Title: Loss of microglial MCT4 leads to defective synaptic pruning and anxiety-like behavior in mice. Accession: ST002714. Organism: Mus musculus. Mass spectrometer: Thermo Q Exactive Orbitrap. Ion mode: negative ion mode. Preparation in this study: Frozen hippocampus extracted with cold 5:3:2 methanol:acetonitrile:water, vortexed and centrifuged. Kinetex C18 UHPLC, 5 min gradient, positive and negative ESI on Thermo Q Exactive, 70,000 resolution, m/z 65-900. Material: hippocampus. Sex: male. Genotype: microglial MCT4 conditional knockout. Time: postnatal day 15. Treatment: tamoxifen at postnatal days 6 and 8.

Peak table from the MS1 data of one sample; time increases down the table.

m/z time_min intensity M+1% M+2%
372.862 3.80 7.4e4 - -
177.948 3.80 4.2e4 - -
203.904 3.80 2.5e4 - -
169.833 3.80 2.5e4 - -
240.081 3.80 2.0e4 - -
269.212 3.80 1.8e4 - -
186.899 3.80 1.1e4 - -
138.018 3.80 2.4e4 - -
310.854 3.81 2.6e4 - -
309.856 3.81 2.5e4 - -
308.855 3.81 1.6e4 - -
236.870 3.82 8.4e4 - -
132.922 3.82 4.5e4 - -
199.169 3.82 4.5e4 - -
311.856 3.82 1.7e4 - -
314.857 3.82 1.5e4 - -
242.872 3.82 8.7e4 - -
239.871 3.82 8.4e4 - -
136.897 3.82 5.9e4 - -
312.855 3.82 3.8e4 - -
297.243 3.82 2.4e4 - -
373.862 3.82 2.2e4 - -
306.856 3.82 2.1e4 - -
98.965 3.82 1.7e4 - -
325.183 3.82 1.2e4 - -
409.235 3.82 1.1e4 - -
398.761 3.82 1.0e4 - -
343.798 3.82 9.7e3 - -
240.076 3.83 4.1e4 - -
275.878 3.83 3.9e4 - -
432.828 3.83 3.8e4 33 -
125.898 3.83 3.2e4 - -
297.827 3.83 3.2e4 - -
450.839 3.83 2.8e4 - -
236.816 3.83 2.4e4 - -
284.267 3.83 1.6e4 - -
301.095 3.83 1.1e4 - -
135.044 3.83 9.8e3 - -
259.818 3.83 9.0e3 - -
80.973 3.83 8.3e3 - -
234.819 3.84 7.0e4 - -
225.185 3.84 1.8e4 - -
208.934 3.84 1.2e4 - -
200.858 3.84 1.1e4 - -
100.924 3.84 1.1e4 - -
173.008 3.84 1.0e4 - -
137.023 3.84 9.5e3 - -
235.871 3.84 8.7e3 - -
104.034 3.84 7.7e3 - -
241.074 3.85 3.8e4 - -
452.835 3.85 3.1e4 29 -
430.833 3.85 3.0e4 39 -
100.984 3.85 2.9e4 - -
176.894 3.85 2.7e4 - -
221.066 3.85 2.6e4 - -
213.185 3.85 2.2e4 - -
293.836 3.85 1.9e4 - -
452.781 3.85 1.7e4 - -
376.800 3.85 1.7e4 - -
298.825 3.85 1.6e4 - -
167.019 3.85 1.4e4 - -
235.819 3.85 1.4e4 - -
135.030 3.85 1.4e4 - -
162.102 3.85 1.2e4 - -
162.099 3.85 8.9e3 - -
256.819 3.85 7.5e3 - -
254.900 3.85 1.0e5 - -
218.851 3.85 6.7e4 - -
136.990 3.85 2.2e4 - -
303.083 3.85 1.9e4 - -
138.979 3.85 1.8e4 - -
350.860 3.85 1.7e4 - -
227.041 3.85 1.4e4 - -
300.099 3.85 1.3e4 - -
93.000 3.85 1.3e4 - -
110.984 3.85 1.2e4 - -
177.902 3.85 1.2e4 - -
375.805 3.85 1.1e4 - -
112.953 3.85 8.2e3 - -
451.839 3.85 7.9e3 - -
363.034 3.85 7.5e3 - -
237.098 3.85 6.9e3 - -
178.883 3.86 4.4e4 - -
112.050 3.86 2.4e4 - -
234.913 3.86 1.3e4 - -
255.900 3.86 1.1e4 - -
117.931 3.86 9.3e3 - -
236.887 3.86 9.1e3 - -
171.047 3.86 8.4e3 - -
244.861 3.87 9.0e3 - -
306.076 3.87 6.4e3 - -
372.808 3.87 5.9e4 33 46
136.963 3.87 1.8e4 - -
184.984 3.87 1.3e4 - -
154.927 3.87 1.3e4 - -
446.964 3.87 8.5e3 - -
138.941 3.87 5.3e3 - -
227.201 3.89 4.6e4 - -
454.776 3.89 2.7e4 36 -
125.899 3.89 2.4e4 - -
